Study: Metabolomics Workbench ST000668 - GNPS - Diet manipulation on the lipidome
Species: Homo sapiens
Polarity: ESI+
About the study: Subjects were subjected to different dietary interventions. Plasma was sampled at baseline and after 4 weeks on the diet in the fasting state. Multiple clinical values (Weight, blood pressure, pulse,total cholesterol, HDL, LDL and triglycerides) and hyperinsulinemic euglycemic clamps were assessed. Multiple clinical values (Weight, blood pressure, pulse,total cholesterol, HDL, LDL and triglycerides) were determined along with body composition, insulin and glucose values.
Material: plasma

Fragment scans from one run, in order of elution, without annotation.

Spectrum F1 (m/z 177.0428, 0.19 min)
<peaks>
119.0913 / 100.0
177.0440 / 49.9
134.9977 / 33.9
56.9657 / 23.6
118.0852 / 18.1
107.0963 / 17.2
98.9740 / 16.6
153.0023 / 15.5
135.0058 / 14.5
116.9854 / 13.5
153.0136 / 10.3
149.0237 / 5.1
71.9557 / 3.5
</peaks>

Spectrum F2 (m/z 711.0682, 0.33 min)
<peaks>
338.0306 / 100.0
336.0334 / 52.4
340.0273 / 35.9
444.0301 / 21.8
446.0268 / 15.5
177.0324 / 14.5
285.0295 / 13.7
283.0323 / 9.7
179.0294 / 9.5
497.0298 / 9.1
499.0273 / 8.9
391.0298 / 8.1
442.0331 / 5.5
393.0270 / 4.0
287.0266 / 3.4
389.0330 / 3.0
658.0261 / 2.9
495.0340 / 1.5
605.0268 / 1.5
551.0287 / 1.4
552.0278 / 1.2
181.0265 / 1.0
</peaks>

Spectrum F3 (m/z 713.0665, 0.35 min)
<peaks>
338.0501 / 100.0
340.0472 / 81.2
446.0530 / 34.8
336.0526 / 27.8
444.0558 / 20.2
713.0649 / 17.9
499.0558 / 17.6
285.0461 / 15.6
342.0437 / 14.7
448.0496 / 13.9
393.0494 / 11.8
179.0398 / 11.7
177.0427 / 10.9
501.0523 / 10.5
391.0520 / 10.1
287.0429 / 8.7
497.0581 / 6.8
283.0489 / 6.3
660.0595 / 4.6
552.0593 / 4.5
553.0581 / 3.8
395.0464 / 3.1
442.0580 / 2.6
181.0367 / 2.5
551.0613 / 2.3
607.0587 / 2.2
554.0562 / 2.1
389.0561 / 1.8
</peaks>

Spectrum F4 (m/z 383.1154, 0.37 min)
<peaks>
186.9952 / 100.0
136.9395 / 62.2
300.9457 / 55.3
218.9422 / 50.6
268.9979 / 46.5
284.9717 / 32.7
202.9678 / 27.5
120.9660 / 6.2
162.1114 / 3.6
262.9867 / 1.1
</peaks>

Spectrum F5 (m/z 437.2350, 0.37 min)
<peaks>
300.9459 / 100.0
218.9430 / 98.7
186.9948 / 92.7
284.9721 / 55.9
202.9692 / 46.6
268.9975 / 45.0
382.9508 / 38.6
437.2368 / 21.7
136.9398 / 8.6
383.3247 / 4.8
114.8914 / 4.6
191.0409 / 3.5
272.8266 / 3.3
294.8731 / 3.2
323.0018 / 2.9
138.9328 / 2.5
202.9896 / 2.4
355.0502 / 2.2
296.8686 / 2.0
295.0234 / 2.0
203.0506 / 2.0
278.8957 / 1.8
262.9885 / 1.7
156.0408 / 1.6
262.9206 / 1.5
116.8902 / 1.3
112.8952 / 1.2
170.8537 / 1.2
</peaks>

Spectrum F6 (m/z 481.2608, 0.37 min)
<peaks>
300.9460 / 100.0
218.9426 / 82.8
136.9396 / 65.5
316.9194 / 59.0
437.2318 / 28.9
284.9725 / 26.5
382.9490 / 20.4
481.2561 / 18.9
268.9976 / 18.1
186.9949 / 16.9
202.9691 / 16.9
234.9169 / 13.5
437.1839 / 6.5
398.9225 / 6.1
355.0467 / 1.9
294.8784 / 1.9
315.9205 / 1.9
420.9975 / 1.9
278.9030 / 1.7
191.0401 / 1.7
383.3349 / 1.2
120.9660 / 1.1
437.0562 / 1.1
272.8249 / 1.1
296.8820 / 1.0
260.9281 / 1.0
383.1500 / 1.0
219.0296 / 1.0
</peaks>

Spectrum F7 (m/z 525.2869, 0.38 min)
<peaks>
300.9453 / 100.0
218.9420 / 87.4
316.9191 / 61.3
480.9272 / 43.7
278.8989 / 27.8
382.9480 / 27.5
284.9724 / 26.2
481.2560 / 25.9
437.2273 / 23.1
234.9159 / 21.8
136.9393 / 19.8
114.8928 / 18.0
202.9691 / 16.5
442.9055 / 13.0
262.9223 / 12.5
186.9930 / 12.3
268.9972 / 11.0
398.9267 / 7.7
426.9350 / 7.0
481.2058 / 6.0
437.1844 / 5.9
481.0307 / 4.4
344.9244 / 4.0
302.9423 / 4.0
360.9576 / 3.5
278.9518 / 3.5
383.3266 / 2.6
260.9270 / 2.6
</peaks>

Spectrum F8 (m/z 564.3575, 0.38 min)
<peaks>
300.9461 / 100.0
218.9422 / 77.5
316.9198 / 69.9
480.9269 / 48.6
278.8988 / 47.5
284.9716 / 44.1
524.9103 / 41.0
382.9503 / 33.9
136.9407 / 30.2
437.2328 / 30.1
525.2818 / 28.8
481.2589 / 27.4
262.9250 / 27.4
442.9040 / 26.5
268.9980 / 21.0
398.9279 / 19.9
234.9139 / 18.0
202.9687 / 17.8
525.2314 / 17.3
481.9290 / 14.2
360.9582 / 13.0
186.9949 / 12.8
465.9554 / 11.8
260.9292 / 11.6
292.8748 / 11.5
302.9452 / 11.4
138.9388 / 11.1
276.8997 / 10.5
</peaks>

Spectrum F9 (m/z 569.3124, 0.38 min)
<peaks>
300.9450 / 100.0
480.9229 / 66.5
316.9178 / 57.4
218.9429 / 55.8
278.8969 / 43.8
284.9724 / 43.8
382.9506 / 42.0
437.2225 / 35.0
524.9023 / 31.8
442.9090 / 31.7
525.2753 / 28.5
525.2992 / 23.2
202.9702 / 22.9
481.2543 / 20.4
262.9234 / 19.9
302.9478 / 19.6
186.9957 / 19.3
294.8741 / 17.9
398.9319 / 17.3
136.9390 / 16.7
426.9326 / 15.9
564.9207 / 15.3
276.9032 / 15.0
465.9567 / 13.9
236.9133 / 13.8
138.9370 / 13.7
318.9171 / 12.4
563.9365 / 12.2
</peaks>

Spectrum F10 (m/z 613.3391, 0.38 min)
<peaks>
284.9724 / 100.0
448.9788 / 69.9
530.9802 / 41.0
202.9688 / 35.3
268.9984 / 29.7
300.9444 / 26.8
480.9256 / 17.8
316.9202 / 16.7
186.9947 / 13.2
366.9735 / 12.3
569.2873 / 12.2
524.9111 / 11.8
292.8778 / 11.8
218.9430 / 11.1
432.9994 / 10.1
442.9052 / 9.8
613.3322 / 9.6
525.2660 / 9.5
515.0061 / 8.9
481.2513 / 8.0
569.3167 / 7.8
278.8983 / 7.7
437.2388 / 6.7
482.9240 / 6.5
276.8986 / 6.2
382.9519 / 6.1
302.9433 / 5.7
569.2513 / 5.6
</peaks>

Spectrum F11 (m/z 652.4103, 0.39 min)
<peaks>
284.9733 / 100.0
292.8744 / 97.0
448.9787 / 84.6
612.9819 / 66.6
530.9807 / 49.9
554.8585 / 47.0
202.9687 / 40.2
136.9393 / 36.6
472.8524 / 33.2
316.9209 / 33.0
456.8839 / 32.4
300.9479 / 26.9
269.0005 / 26.1
515.0045 / 24.9
112.8947 / 23.6
480.9210 / 19.7
276.9024 / 18.9
613.3165 / 18.8
218.9408 / 17.7
525.2823 / 17.2
186.9977 / 16.6
234.9157 / 16.4
433.0116 / 16.0
613.3436 / 15.5
613.0007 / 15.3
481.2619 / 15.1
366.9751 / 14.7
569.2651 / 14.6
</peaks>

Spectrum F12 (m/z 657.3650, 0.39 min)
<peaks>
292.8752 / 100.0
554.8597 / 50.8
612.9844 / 43.7
448.9794 / 36.9
652.8372 / 35.7
136.9391 / 32.1
218.9423 / 28.1
472.8553 / 26.3
530.9801 / 25.1
316.9181 / 24.8
456.8755 / 18.3
613.2831 / 16.1
480.9260 / 15.6
284.9718 / 14.3
276.9026 / 14.2
613.3333 / 13.6
234.9179 / 13.4
300.9471 / 13.4
294.8734 / 12.5
496.8985 / 11.9
569.2630 / 11.9
374.8768 / 10.8
515.0062 / 10.2
578.9054 / 9.2
366.9775 / 8.8
308.8477 / 8.1
570.8371 / 7.8
268.9991 / 7.4
</peaks>

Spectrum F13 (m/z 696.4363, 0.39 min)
<peaks>
292.8750 / 100.0
652.8361 / 43.4
554.8618 / 39.0
612.9833 / 38.2
316.9201 / 33.6
456.8824 / 31.1
448.9754 / 28.5
613.3140 / 25.9
294.8729 / 25.3
472.8556 / 25.1
300.9450 / 24.5
530.9781 / 23.7
218.9418 / 23.0
276.9004 / 22.5
657.3176 / 21.5
532.8054 / 20.0
657.3514 / 18.4
136.9388 / 17.7
234.9167 / 17.1
480.9274 / 14.6
464.9570 / 12.6
496.8917 / 11.8
284.9744 / 11.8
498.8940 / 10.9
538.8781 / 10.6
515.0029 / 9.7
278.8995 / 9.4
382.9475 / 9.2
</peaks>

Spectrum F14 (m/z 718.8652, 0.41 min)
<peaks>
316.9192 / 100.0
594.8752 / 71.5
284.9721 / 70.9
496.8988 / 55.5
234.9159 / 39.0
718.8646 / 37.3
218.9421 / 36.4
692.8510 / 34.2
202.9688 / 28.1
300.9442 / 25.9
332.8956 / 25.4
292.8757 / 25.3
414.8963 / 22.4
538.8810 / 22.3
512.8725 / 22.1
398.9215 / 19.0
456.8816 / 15.7
554.8545 / 15.7
136.9400 / 13.0
366.9758 / 12.7
276.9013 / 11.0
268.9977 / 8.5
464.9503 / 7.6
620.8794 / 7.1
440.9069 / 6.8
480.9256 / 5.3
112.8962 / 4.9
472.8505 / 4.8
</peaks>

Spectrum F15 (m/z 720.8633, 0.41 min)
<peaks>
316.9203 / 100.0
594.8757 / 91.0
718.8575 / 78.2
300.9465 / 62.6
284.9732 / 62.4
292.8755 / 61.1
496.8993 / 61.0
720.8610 / 56.6
218.9432 / 53.3
692.8536 / 50.7
538.8831 / 46.7
456.8792 / 45.3
276.9001 / 42.9
234.9165 / 41.9
398.9203 / 35.7
512.8749 / 30.5
620.8899 / 30.3
414.9010 / 30.2
202.9687 / 27.4
556.8575 / 26.4
294.8721 / 26.1
554.8546 / 25.8
332.8958 / 25.0
440.9029 / 24.9
562.9207 / 22.4
458.8797 / 19.6
540.8770 / 18.9
622.8861 / 17.3
</peaks>

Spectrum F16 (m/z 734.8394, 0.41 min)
<peaks>
292.8750 / 100.0
554.8567 / 91.1
734.8365 / 89.7
316.9187 / 88.4
594.8709 / 69.8
496.8975 / 65.4
720.8615 / 63.8
718.8646 / 63.6
538.8818 / 54.1
692.8537 / 52.3
300.9456 / 50.8
456.8816 / 50.5
218.9421 / 46.6
636.8589 / 45.4
276.9023 / 44.2
284.9713 / 39.6
294.8747 / 34.6
472.8535 / 33.1
234.9174 / 32.7
398.9241 / 29.4
578.9004 / 28.3
556.8577 / 27.7
562.9294 / 27.0
332.8930 / 25.8
512.8733 / 25.2
480.9261 / 24.8
414.8966 / 24.6
570.8279 / 23.9
</peaks>

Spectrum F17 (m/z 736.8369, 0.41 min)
<peaks>
292.8753 / 100.0
554.8555 / 72.3
734.8372 / 65.5
456.8810 / 55.1
316.9200 / 50.7
594.8803 / 47.3
538.8807 / 46.4
300.9453 / 44.5
496.8997 / 44.2
294.8737 / 43.3
736.8347 / 39.6
636.8603 / 37.3
556.8555 / 32.9
720.8578 / 32.6
218.9420 / 32.6
276.9033 / 32.2
480.9236 / 31.0
472.8527 / 30.7
692.8475 / 29.3
718.8626 / 27.6
578.8989 / 26.0
540.8846 / 26.0
284.9723 / 24.4
474.8495 / 24.3
562.9262 / 21.6
638.8559 / 21.3
332.8948 / 20.1
414.8964 / 20.0
</peaks>

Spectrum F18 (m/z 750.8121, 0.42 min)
<peaks>
292.8740 / 100.0
316.9196 / 67.5
554.8542 / 57.9
294.8729 / 55.0
736.8398 / 52.1
472.8536 / 51.8
750.8108 / 50.3
594.8739 / 48.5
570.8308 / 47.8
734.8328 / 47.5
456.8818 / 43.2
556.8555 / 42.9
300.9453 / 36.5
218.9420 / 35.6
480.9249 / 30.4
496.9011 / 29.2
578.9034 / 27.1
234.9156 / 26.4
458.8778 / 25.8
636.8655 / 25.5
652.8300 / 24.6
718.8667 / 24.3
562.9265 / 24.2
638.8608 / 23.4
538.8818 / 22.3
332.8931 / 20.7
414.8965 / 20.5
586.8027 / 19.9
</peaks>

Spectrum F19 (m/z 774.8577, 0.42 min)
<peaks>
316.9197 / 100.0
774.8544 / 97.8
496.8985 / 86.1
594.8739 / 81.4
578.8997 / 62.0
676.8751 / 39.4
292.8749 / 36.3
480.9243 / 35.7
300.9452 / 35.4
398.9224 / 29.8
414.8966 / 29.5
234.9158 / 29.3
218.9421 / 29.2
332.8932 / 26.0
750.8092 / 21.2
554.8552 / 20.5
512.8715 / 17.2
570.8304 / 16.8
472.8542 / 16.4
734.8374 / 16.4
136.9392 / 14.6
456.8792 / 14.3
610.8518 / 13.8
736.8325 / 13.0
652.8367 / 10.1
720.8598 / 9.9
692.8527 / 9.7
294.8727 / 8.6
</peaks>

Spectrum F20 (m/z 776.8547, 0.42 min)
<peaks>
316.9198 / 100.0
496.9002 / 65.2
774.8538 / 61.0
594.8740 / 60.7
776.8524 / 42.2
578.9011 / 42.0
218.9419 / 33.0
300.9456 / 31.1
234.9154 / 31.0
480.9247 / 30.5
596.8746 / 27.9
676.8784 / 26.8
398.9242 / 25.0
332.8928 / 24.0
498.8989 / 20.5
318.9166 / 18.7
414.8961 / 18.5
580.8998 / 12.4
512.8765 / 12.0
678.8793 / 11.5
750.8055 / 11.3
292.8748 / 11.3
136.9393 / 9.9
610.8481 / 8.5
556.8525 / 6.7
554.8544 / 6.6
482.9286 / 6.1
570.8269 / 5.8
</peaks>

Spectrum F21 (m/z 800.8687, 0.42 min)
<peaks>
316.9192 / 100.0
496.9011 / 72.8
594.8745 / 67.0
774.8542 / 60.9
776.8530 / 57.8
578.9022 / 53.2
596.8735 / 45.2
480.9271 / 43.8
300.9456 / 38.4
318.9190 / 37.9
218.9430 / 35.3
498.8996 / 33.1
800.8651 / 31.8
580.9006 / 30.6
398.9219 / 29.5
234.9151 / 28.2
676.8754 / 27.6
414.8961 / 26.2
678.8762 / 25.6
332.8928 / 24.0
750.8105 / 18.2
482.9250 / 18.1
512.8711 / 17.7
416.8968 / 13.9
236.9162 / 13.9
292.8770 / 13.7
464.9556 / 13.3
514.8742 / 12.2
</peaks>

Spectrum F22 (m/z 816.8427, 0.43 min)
<peaks>
316.9195 / 100.0
594.8773 / 81.5
776.8518 / 80.4
774.8534 / 77.7
496.9028 / 72.8
578.8992 / 68.5
816.8409 / 62.7
292.8746 / 52.0
480.9226 / 51.8
800.8653 / 50.2
300.9457 / 46.2
456.8785 / 43.7
498.8975 / 40.7
554.8563 / 37.8
580.8988 / 37.3
398.9249 / 37.3
318.9169 / 36.2
596.8712 / 33.2
218.9419 / 33.2
676.8751 / 32.6
538.8849 / 29.9
332.8940 / 29.7
636.8593 / 29.0
234.9166 / 26.1
276.9018 / 23.7
610.8436 / 22.9
750.8248 / 22.2
414.8973 / 21.5
</peaks>

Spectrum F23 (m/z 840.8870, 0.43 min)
<peaks>
840.8839 / 100.0
316.9187 / 60.0
300.9453 / 54.0
480.9222 / 52.0
578.9000 / 50.1
562.9277 / 47.3
660.9037 / 38.8
742.9084 / 35.5
496.8988 / 32.2
774.8558 / 26.7
464.9508 / 22.7
776.8531 / 22.4
816.8438 / 21.9
594.8763 / 21.9
218.9416 / 21.4
676.8784 / 21.3
398.9202 / 20.7
292.8741 / 16.2
718.8607 / 12.9
538.8819 / 12.6
644.9260 / 12.1
456.8815 / 11.8
596.8738 / 11.3
546.9552 / 10.9
554.8558 / 10.9
234.9162 / 10.8
414.8956 / 10.2
620.8896 / 10.0
</peaks>

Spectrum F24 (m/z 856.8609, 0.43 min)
<peaks>
840.8840 / 100.0
578.9003 / 88.8
316.9189 / 86.9
480.9253 / 81.8
856.8554 / 76.3
496.8980 / 71.0
562.9290 / 59.9
300.9456 / 59.3
660.9061 / 51.5
676.8765 / 46.4
758.8810 / 35.9
398.9219 / 34.4
742.9080 / 32.0
594.8762 / 28.6
218.9424 / 27.1
464.9508 / 26.9
816.8333 / 19.5
774.8553 / 18.1
234.9169 / 16.3
776.8510 / 15.4
414.8975 / 14.9
382.9503 / 14.8
332.8939 / 13.7
644.9307 / 12.0
512.8725 / 11.4
546.9539 / 10.0
284.9717 / 9.1
136.9389 / 8.4
</peaks>

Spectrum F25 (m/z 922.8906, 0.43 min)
<peaks>
578.9014 / 100.0
480.9264 / 95.6
316.9192 / 93.3
856.8596 / 88.5
922.8871 / 73.1
562.9299 / 66.5
840.8835 / 64.6
300.9458 / 62.3
660.9048 / 58.3
496.9000 / 56.4
676.8763 / 41.5
758.8805 / 40.0
742.9103 / 38.9
398.9223 / 34.3
594.8752 / 30.4
464.9517 / 24.3
218.9421 / 21.2
644.9369 / 20.2
414.8956 / 18.6
234.9180 / 17.1
824.9147 / 16.8
382.9491 / 14.5
332.8930 / 14.4
774.8599 / 13.1
546.9554 / 12.2
512.8752 / 11.9
816.8386 / 11.7
776.8509 / 8.6
</peaks>

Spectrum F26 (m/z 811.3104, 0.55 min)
<peaks>
425.1356 / 100.0
521.3074 / 35.7
387.1787 / 14.1
811.3054 / 8.9
404.2061 / 2.4
453.1678 / 1.4
267.1212 / 1.3
</peaks>

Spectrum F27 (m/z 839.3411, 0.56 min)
<peaks>
453.1657 / 100.0
425.1352 / 34.8
839.3371 / 14.5
</peaks>

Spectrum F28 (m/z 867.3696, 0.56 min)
<peaks>
453.1664 / 100.0
867.3675 / 39.1
454.5568 / 15.9
454.7220 / 6.9
454.2458 / 6.0
454.0587 / 5.9
454.3808 / 5.1
454.8814 / 4.5
454.4116 / 4.2
455.0584 / 3.7
451.7236 / 3.3
425.1356 / 1.1
</peaks>

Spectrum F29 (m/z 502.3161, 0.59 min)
<peaks>
502.3137 / 100.0
88.1130 / 76.9
473.2603 / 30.8
460.2667 / 22.9
415.2103 / 18.0
500.3784 / 6.3
483.3485 / 4.6
437.1904 / 3.9
88.0755 / 1.3
281.1379 / 1.1
119.0838 / 0.9
175.1320 / 0.8
</peaks>

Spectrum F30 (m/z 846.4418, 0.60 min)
<peaks>
415.2092 / 100.0
432.2357 / 59.7
846.4380 / 41.4
119.0854 / 12.6
281.1377 / 10.3
135.0800 / 3.9
397.1994 / 2.4
295.1166 / 2.4
502.3132 / 2.1
558.4186 / 2.0
413.8872 / 1.7
430.8563 / 1.0
</peaks>

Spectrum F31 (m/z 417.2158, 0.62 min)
<peaks>
415.2109 / 100.0
119.0852 / 61.4
120.0886 / 16.9
417.2175 / 12.0
135.0798 / 7.2
121.0916 / 4.7
133.0640 / 3.1
117.0693 / 2.6
295.1193 / 2.3
281.1365 / 2.0
115.0545 / 1.8
397.1972 / 1.4
</peaks>

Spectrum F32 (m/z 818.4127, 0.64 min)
<peaks>
637.3888 / 100.0
415.2098 / 67.6
579.3497 / 34.1
432.2363 / 24.6
516.3284 / 9.8
387.1820 / 9.5
818.4119 / 8.3
119.0850 / 7.9
417.2158 / 5.1
404.2056 / 4.7
514.3144 / 4.3
281.1374 / 2.8
135.0789 / 1.9
453.1662 / 1.7
437.1932 / 1.7
475.1452 / 1.6
397.1991 / 1.5
519.1802 / 1.1
</peaks>

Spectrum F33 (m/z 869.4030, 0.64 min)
<peaks>
455.1666 / 100.0
454.1698 / 77.3
453.1658 / 52.4
637.3902 / 2.9
415.2101 / 2.4
432.2360 / 1.0
</peaks>

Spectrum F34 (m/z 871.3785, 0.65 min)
<peaks>
455.1686 / 100.0
454.1702 / 52.2
453.1659 / 32.7
456.1702 / 32.0
457.1719 / 18.2
869.3709 / 13.5
871.3751 / 11.4
</peaks>

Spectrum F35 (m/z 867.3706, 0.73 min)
<peaks>
453.1654 / 100.0
867.3686 / 37.9
454.5565 / 11.2
454.2444 / 4.2
454.7215 / 3.8
454.0580 / 3.2
451.7222 / 3.1
454.3806 / 3.0
454.8809 / 2.8
454.4103 / 2.3
455.0574 / 1.9
</peaks>

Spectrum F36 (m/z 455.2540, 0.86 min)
<peaks>
453.1676 / 100.0
455.2527 / 15.2
59.0624 / 5.1
453.7199 / 1.2
</peaks>

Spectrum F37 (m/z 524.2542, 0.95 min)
<peaks>
451.1625 / 100.0
457.2540 / 25.2
395.1002 / 24.0
524.2578 / 15.3
331.1299 / 11.6
387.1932 / 7.3
433.1524 / 6.6
377.0909 / 5.3
507.2271 / 4.3
457.1684 / 3.9
450.1492 / 2.8
457.3468 / 2.6
339.0383 / 2.5
165.0306 / 1.8
440.2667 / 1.5
394.0901 / 1.5
397.2599 / 1.3
321.0294 / 1.3
275.0676 / 1.2
161.1314 / 1.2
175.0139 / 1.2
369.1808 / 1.1
511.2099 / 1.0
457.3153 / 1.0
313.1192 / 1.0
</peaks>

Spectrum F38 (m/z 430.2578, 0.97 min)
<peaks>
133.0640 / 100.0
415.2112 / 53.2
423.1534 / 49.8
251.1278 / 26.4
430.2588 / 20.8
281.1345 / 7.1
350.1003 / 4.5
398.2087 / 4.5
135.0796 / 4.2
385.1991 / 4.2
119.0819 / 3.1
398.1894 / 3.0
423.3190 / 2.3
423.1996 / 2.3
263.1257 / 1.8
423.1259 / 1.8
415.2776 / 1.7
88.1138 / 1.6
175.0091 / 1.5
59.0603 / 1.4
129.0573 / 1.1
</peaks>

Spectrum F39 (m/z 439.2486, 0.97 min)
<peaks>
437.1906 / 100.0
415.2087 / 55.8
281.1379 / 13.9
423.1566 / 7.7
119.0846 / 7.5
430.2567 / 5.1
432.2397 / 4.8
251.1278 / 3.9
303.1200 / 3.2
133.0640 / 2.0
397.1992 / 1.9
439.2451 / 1.8
135.0816 / 1.3
406.1570 / 1.2
</peaks>

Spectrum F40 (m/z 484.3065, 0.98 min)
<peaks>
415.2106 / 100.0
460.2675 / 92.2
437.1923 / 69.6
473.2622 / 68.6
88.1129 / 17.6
484.3065 / 14.2
281.1386 / 14.1
423.1556 / 8.4
439.1987 / 7.0
431.3553 / 6.9
432.2383 / 6.1
449.3609 / 5.7
473.3785 / 5.6
430.2629 / 5.1
403.3596 / 4.9
425.2367 / 4.7
467.3727 / 4.7
251.1279 / 3.7
397.1959 / 3.6
439.1691 / 3.2
249.1101 / 3.2
391.1612 / 3.0
309.1606 / 2.6
473.1434 / 2.3
473.3307 / 2.3
133.0851 / 2.3
135.0793 / 2.1
471.7506 / 1.9
</peaks>

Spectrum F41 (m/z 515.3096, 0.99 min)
<peaks>
502.3142 / 100.0
415.2100 / 58.3
460.2685 / 46.8
515.3105 / 37.7
473.2637 / 37.6
437.1943 / 35.8
59.0628 / 29.6
457.2533 / 19.0
261.1111 / 17.1
161.1316 / 16.1
484.3015 / 14.6
263.1266 / 14.5
439.2461 / 9.2
281.1384 / 8.1
467.3723 / 6.9
119.0848 / 6.4
502.2790 / 5.5
423.1516 / 5.1
177.1276 / 4.9
437.1668 / 4.4
305.1728 / 4.4
133.0995 / 4.0
133.0663 / 4.0
449.3633 / 3.7
135.0800 / 3.7
500.7152 / 3.3
431.3510 / 3.3
397.1996 / 3.0
</peaks>

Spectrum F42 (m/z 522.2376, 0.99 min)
<peaks>
502.3167 / 100.0
449.1489 / 98.4
415.2108 / 58.0
515.3122 / 55.6
460.2688 / 44.6
473.2669 / 38.2
437.1932 / 36.4
393.0859 / 34.6
522.2383 / 19.2
439.2451 / 13.9
457.2550 / 13.6
263.1276 / 13.5
484.3004 / 11.8
261.1119 / 11.2
337.0228 / 9.0
161.1335 / 7.4
281.1390 / 7.1
431.3483 / 6.7
515.3771 / 6.6
397.2028 / 6.6
505.2163 / 6.4
439.2006 / 5.2
467.3716 / 4.6
199.1077 / 4.6
502.4141 / 4.3
484.3933 / 3.9
423.1630 / 3.9
425.2283 / 3.7
</peaks>

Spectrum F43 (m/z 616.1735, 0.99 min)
<peaks>
616.1743 / 100.0
449.1491 / 66.6
502.3158 / 41.5
515.3105 / 32.1
544.3586 / 32.0
393.0867 / 26.4
460.2668 / 25.5
415.2107 / 23.0
473.2640 / 21.6
437.1949 / 19.8
557.1609 / 13.2
522.2429 / 12.7
457.2615 / 9.9
484.3008 / 8.5
544.3256 / 7.8
484.3856 / 7.6
439.2482 / 7.2
261.1109 / 7.0
466.1726 / 5.9
453.1426 / 5.7
337.0191 / 5.5
263.1292 / 5.2
526.3300 / 4.6
509.2252 / 3.9
423.1526 / 3.5
403.3560 / 3.5
505.2270 / 3.2
544.1599 / 3.1
</peaks>

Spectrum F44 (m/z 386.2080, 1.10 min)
<peaks>
313.1182 / 100.0
341.0980 / 64.1
215.1419 / 49.9
173.1304 / 46.0
369.1790 / 40.6
386.2074 / 40.4
159.0789 / 34.3
133.0643 / 30.4
219.1385 / 26.2
145.1004 / 25.9
201.1257 / 24.9
173.0961 / 24.2
292.9829 / 19.7
131.0871 / 18.6
358.1972 / 18.2
119.0836 / 12.0
157.0968 / 11.5
257.0569 / 11.3
159.1142 / 10.9
183.1148 / 10.8
149.0249 / 10.7
335.0341 / 10.0
187.1095 / 9.1
57.0714 / 8.8
373.1798 / 6.2
187.1439 / 6.1
119.0952 / 6.0
313.1443 / 5.9
</peaks>

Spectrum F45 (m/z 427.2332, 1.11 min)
<peaks>
419.1794 / 100.0
313.1187 / 30.0
59.0620 / 24.2
215.1414 / 17.7
427.2348 / 17.1
341.0925 / 14.3
386.2068 / 12.8
373.1751 / 10.2
219.1347 / 9.6
369.2131 / 8.2
369.1731 / 7.0
173.0966 / 3.9
386.2428 / 3.3
358.2050 / 3.2
187.1103 / 2.7
173.1313 / 2.7
175.1092 / 2.6
159.1120 / 2.5
145.1001 / 2.4
219.1019 / 2.1
158.1095 / 2.1
157.1137 / 2.1
201.1272 / 2.1
159.0809 / 2.0
386.1685 / 1.9
161.1277 / 1.8
189.1274 / 1.7
235.1357 / 1.5
</peaks>

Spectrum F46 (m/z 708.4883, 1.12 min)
<peaks>
708.4884 / 100.0
542.3222 / 73.1
468.3062 / 69.5
184.0728 / 31.1
419.1819 / 16.2
691.4614 / 10.5
525.1776 / 9.3
450.2967 / 8.6
524.3080 / 5.0
277.2168 / 3.7
313.1194 / 3.7
133.0842 / 3.1
542.4209 / 3.0
427.2354 / 2.5
321.2399 / 2.3
177.1113 / 2.2
327.2049 / 2.1
285.2413 / 2.1
233.1912 / 1.9
386.2030 / 1.7
542.3842 / 1.7
542.2071 / 1.6
165.0900 / 1.5
175.0942 / 1.3
258.1140 / 1.3
341.0960 / 1.3
507.4007 / 1.2
469.1201 / 1.2
</peaks>

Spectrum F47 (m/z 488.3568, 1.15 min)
<peaks>
397.2010 / 100.0
274.2744 / 93.0
488.3594 / 74.5
263.1260 / 55.2
149.0229 / 42.2
442.2589 / 38.0
471.3281 / 28.3
119.0845 / 27.4
135.0791 / 26.1
359.2026 / 20.4
279.1624 / 20.2
321.2414 / 18.1
133.0616 / 15.6
209.0776 / 15.6
133.0844 / 13.8
279.0953 / 13.6
415.2128 / 11.5
277.2171 / 10.8
165.0893 / 10.0
133.0688 / 9.1
207.0985 / 8.8
249.1113 / 8.2
191.0679 / 8.1
121.0638 / 8.0
199.1097 / 7.1
147.0805 / 6.7
397.2240 / 5.7
309.1707 / 5.5
</peaks>

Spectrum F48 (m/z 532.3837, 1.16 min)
<peaks>
494.3216 / 100.0
518.3245 / 74.5
532.3824 / 62.7
184.0721 / 59.5
488.3570 / 23.8
397.1964 / 23.5
515.3565 / 21.0
442.2585 / 13.0
476.3102 / 11.7
263.1254 / 8.2
471.3293 / 7.1
321.2402 / 6.6
274.2738 / 6.5
133.0846 / 6.1
403.2300 / 5.9
500.3079 / 5.5
415.2071 / 5.3
359.2050 / 5.1
471.3512 / 5.0
233.1885 / 4.9
277.2136 / 4.7
121.0657 / 2.9
165.0912 / 2.9
177.1110 / 2.7
279.1590 / 2.5
209.1149 / 2.5
501.2105 / 2.5
311.2583 / 2.2
</peaks>

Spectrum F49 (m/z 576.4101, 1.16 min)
<peaks>
576.4088 / 100.0
532.3841 / 92.8
494.3233 / 87.0
518.3202 / 66.7
184.0719 / 39.1
515.3539 / 36.4
488.3582 / 23.2
397.1996 / 18.9
277.2150 / 18.9
559.3822 / 17.8
403.2324 / 16.3
471.3318 / 11.4
133.0860 / 11.3
500.3159 / 10.9
476.3097 / 10.1
233.1880 / 9.0
177.1115 / 9.0
321.2399 / 8.8
274.2813 / 8.3
532.3481 / 7.4
263.1263 / 7.0
447.2547 / 6.7
165.0937 / 5.8
488.2967 / 5.3
442.2712 / 4.3
121.0659 / 4.2
147.0800 / 3.8
359.2093 / 3.7
</peaks>

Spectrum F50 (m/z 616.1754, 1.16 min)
<peaks>
616.1756 / 100.0
576.4084 / 95.7
532.3828 / 72.0
494.3220 / 68.5
518.3191 / 56.3
488.3557 / 24.7
559.3831 / 21.0
515.3578 / 19.6
184.0740 / 18.0
277.2150 / 15.7
397.1999 / 13.7
403.2316 / 11.0
471.3336 / 10.3
557.1659 / 10.1
442.2601 / 9.4
233.1865 / 7.4
177.1102 / 6.9
263.1257 / 6.2
532.2733 / 5.2
447.2556 / 5.2
359.2040 / 4.9
476.3168 / 4.7
274.2794 / 4.7
532.3488 / 4.4
165.0917 / 4.2
415.2147 / 4.0
311.2610 / 4.0
321.2436 / 3.7
</peaks>

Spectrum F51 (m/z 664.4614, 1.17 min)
<peaks>
616.1747 / 100.0
532.3842 / 47.3
576.4097 / 43.9
494.3210 / 38.5
518.3257 / 32.2
664.4619 / 22.1
515.3588 / 14.7
559.3809 / 13.5
488.3597 / 12.6
557.1655 / 10.9
471.3316 / 7.7
277.2180 / 7.6
397.1994 / 7.3
442.2569 / 6.8
233.1907 / 6.0
165.0910 / 3.6
403.2326 / 3.6
576.4459 / 3.5
321.2412 / 3.3
359.2106 / 3.2
177.1121 / 3.1
184.0729 / 2.9
498.1670 / 2.6
275.2363 / 2.6
616.4443 / 2.1
476.3127 / 2.0
221.1404 / 1.8
133.0831 / 1.8
</peaks>
